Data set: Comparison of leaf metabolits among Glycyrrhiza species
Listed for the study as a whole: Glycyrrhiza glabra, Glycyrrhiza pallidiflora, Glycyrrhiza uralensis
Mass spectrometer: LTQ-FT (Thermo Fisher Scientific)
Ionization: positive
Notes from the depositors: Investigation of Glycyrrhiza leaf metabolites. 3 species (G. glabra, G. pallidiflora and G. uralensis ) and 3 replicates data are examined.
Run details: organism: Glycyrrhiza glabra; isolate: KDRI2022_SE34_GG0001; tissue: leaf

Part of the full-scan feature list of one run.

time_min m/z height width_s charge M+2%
33.00 535.236 4.6e4 20 - -
33.00 440.179 3.4e4 11 - -
33.04 530.281 4.2e4 21 - -
33.07 433.100 6.3e4 13 1 11
33.07 715.174 6.0e4 11 1 -
33.07 433.108 5.9e4 11 - -
33.07 737.178 3.1e4 11 - -
33.10 737.191 8.3e4 13 1 -
33.10 715.196 5.1e4 9 - -
33.10 949.203 5.1e4 9 1 20
33.10 949.239 4.5e4 13 1 -
33.10 671.183 4.0e4 7 - -
33.13 624.229 1.3e5 14 1 -
33.13 629.185 1.1e5 12 1 -
33.13 857.273 7.8e4 11 1 -
33.13 689.170 7.0e4 12 1 -
33.13 435.092 7.0e4 9 1 -
33.13 971.244 4.4e4 9 1 -
33.13 715.225 3.2e4 9 - -
33.13 667.188 3.1e4 11 - -
33.13 371.168 2.9e4 14 - -
33.13 505.117 2.5e4 9 - -
33.16 235.181 1.3e5 19 - -
33.16 377.042 4.0e4 36 - -
33.22 810.918 8.7e4 34 - -
33.24 691.185 3.2e4 12 - -
33.26 669.203 9.9e4 13 1 -
33.26 463.218 7.9e4 10 - -
33.26 519.208 5.7e4 11 1 -
33.26 503.193 4.6e4 10 - -
33.26 536.234 3.9e4 10 - -
33.26 498.248 3.7e4 10 - -
33.26 498.238 3.7e4 8 1 -
33.26 481.228 3.7e4 10 - -
33.26 541.190 2.8e4 10 - -
33.29 446.150 1.3e5 7 - -
33.29 925.370 4.8e4 8 - -
33.29 741.238 4.3e4 7 - -
33.29 272.086 4.2e4 8 - -
33.29 507.150 4.1e4 8 - -
33.29 625.211 3.4e4 7 - -
33.29 736.282 3.1e4 7 - -
33.35 405.154 3.2e4 8 - -
33.35 442.198 3.1e4 17 - -
33.37 1007.377 1.0e5 12 1 19
33.37 1286.956 7.6e4 12 - -
33.37 424.156 6.8e4 16 - -
33.37 533.129 5.5e4 9 - -
33.37 449.107 3.6e4 4 - -
33.37 433.651 3.4e4 18 2 -
33.40 1267.481 1.2e5 12 1 -
33.40 845.276 1.1e5 16 1 16
33.40 211.580 7.7e4 14 - -
33.40 211.583 6.2e4 14 - -
33.40 747.272 6.0e4 10 - -
33.40 431.166 3.5e4 16 2 -
33.42 261.107 1.3e5 16 1 -
33.42 431.162 1.1e5 16 2 -
33.42 220.092 9.7e4 16 2 -
33.42 261.110 9.2e4 14 1 -
33.42 431.175 8.7e4 16 2 -
33.42 211.579 8.0e4 11 - -
33.42 683.239 7.9e4 14 1 -
33.42 845.307 7.2e4 16 1 -
33.42 431.171 6.7e4 16 2 -
33.42 441.191 6.4e4 20 - -
33.42 211.582 5.9e4 15 - -
33.42 449.108 5.6e4 9 - -
33.42 602.245 5.2e4 10 - -
33.42 683.259 5.1e4 14 1 -
33.42 679.321 5.0e4 16 1 -
33.42 287.444 4.9e4 16 - -
33.42 433.648 3.7e4 14 2 -
33.42 220.098 3.7e4 16 2 -
33.42 434.142 3.6e4 16 - -
33.42 211.584 3.6e4 12 - -
33.42 631.202 3.4e4 14 - -
33.42 292.609 3.1e4 8 - -
33.42 222.570 2.6e4 9 - -
33.44 1075.376 7.4e4 16 2 -
33.44 1289.463 7.2e4 16 1 24
33.44 1284.508 7.0e4 16 - -
33.44 405.155 4.9e4 9 - -
33.44 220.096 4.6e4 18 2 -
33.44 433.653 3.8e4 11 - -
33.44 220.095 3.3e4 17 - -
33.44 607.200 3.2e4 8 - -
33.44 864.247 2.9e4 22 2 -
33.44 1287.959 2.8e4 12 - -
33.46 862.376 6.5e4 16 1 12
33.46 1287.458 5.0e4 12 - -
33.46 655.188 2.7e4 13 - -
33.48 433.640 6.3e4 18 - -
33.48 654.221 4.3e4 18 - -
33.48 862.266 3.5e4 14 - -
33.48 220.594 3.1e4 7 - -
33.48 864.281 2.6e4 12 - -
33.52 667.188 1.4e5 11 1 -
33.52 442.139 9.9e4 18 2 -
33.52 1031.440 6.0e4 24 1 -
33.55 384.129 4.3e4 13 - -
33.55 858.286 2.6e4 11 - -
33.58 823.267 1.3e5 10 1 -
33.58 863.260 9.5e4 10 1 -
33.58 380.032 5.6e4 7 - -
33.58 858.255 4.7e4 8 1 -
33.58 841.261 4.1e4 10 1 -
33.58 823.250 3.6e4 9 1 -
33.58 416.122 3.6e4 5 2 -
33.58 863.242 3.5e4 8 - -
33.58 841.230 3.3e4 8 1 -
33.58 863.210 3.3e4 8 - -
33.58 1125.686 3.0e4 33 - -
33.58 823.222 2.9e4 9 - -
33.58 272.086 2.6e4 11 - -
33.61 235.181 1.2e5 28 1 -
33.61 810.319 1.1e5 11 1 -
33.61 815.275 9.7e4 10 1 -
33.61 457.110 3.3e4 9 - -
33.61 810.303 2.8e4 7 1 -
33.63 271.188 2.7e4 13 - -
33.65 435.129 6.6e4 9 1 -
33.68 235.181 1.4e5 20 1 -
33.68 758.288 1.2e5 8 1 -
33.68 393.105 1.2e5 11 1 -
33.68 763.243 1.2e5 9 1 12
33.68 393.112 6.6e4 12 - -
33.68 353.123 6.5e4 8 1 -
33.68 380.032 6.3e4 25 - -
33.68 390.107 4.7e4 8 2 -
33.68 619.187 4.7e4 9 1 -
33.68 309.998 4.5e4 34 - -
33.68 658.235 3.8e4 11 1 -
33.68 718.301 3.7e4 14 - -
33.68 758.250 2.7e4 8 1 -
33.68 995.981 2.6e4 8 - -
33.68 827.239 2.5e4 7 - -
33.70 741.261 1.1e5 8 1 -
33.70 533.129 4.5e4 12 - -
33.70 741.224 2.9e4 8 1 -
33.70 469.354 2.6e4 32 - -
33.72 667.298 8.5e4 9 1 -
33.72 308.001 5.7e4 40 - -
33.72 575.171 4.1e4 9 2 -
33.72 564.259 3.4e4 9 - -
33.72 779.208 3.3e4 9 - -
33.76 635.161 4.3e4 11 - -
33.81 933.268 1.1e5 10 1 16
33.81 463.109 4.5e4 10 1 -
33.81 463.118 4.0e4 10 1 -
33.83 810.918 9.3e4 40 - -
33.83 828.293 3.3e4 16 1 -
33.83 685.198 2.8e4 16 - -
33.86 373.222 6.5e4 10 1 -
33.86 395.204 6.1e4 11 - -
33.88 904.346 4.0e4 8 1 -
33.92 481.205 5.2e4 8 1 -
33.92 459.146 4.7e4 5 - -
33.92 476.249 4.6e4 8 - -
33.92 700.245 3.3e4 11 1 -
33.92 705.201 3.0e4 11 1 -
33.95 451.124 9.7e4 8 1 -
33.95 543.242 9.0e4 10 1 -
33.95 538.286 7.0e4 8 - -
33.95 377.042 4.1e4 25 - -
33.95 503.249 2.9e4 10 - -
33.97 417.173 3.8e4 7 - -
33.97 990.347 2.8e4 8 - -
33.99 235.181 9.3e4 4 - -
33.99 395.191 3.4e4 11 - -
33.99 475.113 3.3e4 21 1 -
33.99 454.192 3.2e4 7 - -
33.99 412.218 2.8e4 10 - -
34.02 459.148 1.2e5 20 - -
34.02 810.416 1.0e5 43 - -
34.02 693.193 6.2e4 15 1 -
34.02 551.104 4.8e4 11 - -
34.02 713.161 4.3e4 23 1 -
34.02 481.130 3.9e4 18 - -
34.02 931.241 3.0e4 13 - -
34.02 810.902 2.6e4 41 - -
34.04 235.181 1.0e5 18 - -
34.04 449.094 6.7e4 10 1 -
34.04 609.271 5.5e4 33 1 -
34.07 371.131 4.2e4 7 - -
34.07 649.283 3.9e4 8 1 79
34.07 627.299 3.8e4 8 - -
34.07 322.156 2.6e4 8 - -
34.07 665.234 2.6e4 7 - -
34.10 649.241 1.4e5 8 1 -
34.10 644.285 1.2e5 8 1 -
34.10 649.258 8.8e4 8 1 -
34.10 644.302 8.1e4 8 1 -
34.10 435.128 4.0e4 8 - -
34.10 1190.539 3.9e4 17 1 -
34.10 744.402 3.5e4 12 - -
34.10 322.149 2.8e4 7 - -
34.10 883.313 2.7e4 8 - -
34.13 749.358 5.0e4 10 1 -
34.13 371.122 3.2e4 10 - -
